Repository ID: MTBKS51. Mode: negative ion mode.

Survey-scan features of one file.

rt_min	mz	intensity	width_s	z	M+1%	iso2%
9.66	134.899	2.0e1	3	-	-	-
9.66	190.928	8.5e0	4	-	-	-
9.67	174.876	1.3e1	5	-	-	-
9.67	405.270	1.2e1	5	-	-	-
9.67	137.909	2.2e0	3	-	-	-
9.67	368.975	2.1e1	4	-	-	-
9.67	217.863	1.1e1	9	-	-	-
9.67	183.018	1.1e1	11	-	-	-
9.67	144.883	5.4e0	3	-	-	-
9.69	144.923	1.7e1	7	-	-	-
9.69	172.830	7.8e0	7	-	-	-
9.69	379.783	5.1e0	4	-	-	-
9.70	136.891	1.2e1	3	-	-	-
9.70	162.985	1.2e1	4	-	-	-
9.71	114.939	1.2e1	3	-	-	-
9.71	153.874	9.1e0	9	-	-	-
9.71	197.809	7.1e0	3	-	-	-
9.71	178.981	7.1e0	4	-	-	-
9.71	205.848	6.1e0	2	-	-	-
9.71	215.865	5.1e0	5	-	-	-
9.72	127.873	1.9e1	9	-	-	-
9.72	146.940	1.7e1	6	-	-	-
9.72	118.918	1.0e1	6	-	-	-
9.73	125.875	2.7e1	16	-	-	-
9.74	136.897	1.1e1	4	-	-	-
9.74	122.895	9.1e0	7	-	-	-
9.74	118.997	7.1e0	3	-	-	-
9.74	171.885	5.1e0	4	-	-	-
9.75	216.852	1.0e1	4	-	-	-
9.77	174.866	1.7e1	4	-	-	-
9.77	206.975	1.6e1	2	-	-	-
9.77	112.991	5.1e0	4	-	-	-
9.77	263.880	4.1e0	3	-	-	-
9.78	161.867	9.2e0	4	-	-	-
9.78	368.985	2.1e1	4	-	-	-
9.79	134.895	2.2e1	16	-	-	-
9.80	137.010	3.7e1	12	-	-	-
9.80	368.978	2.0e1	8	-	-	-
9.80	125.929	1.7e1	4	-	-	-
9.80	151.875	3.0e0	4	-	-	-
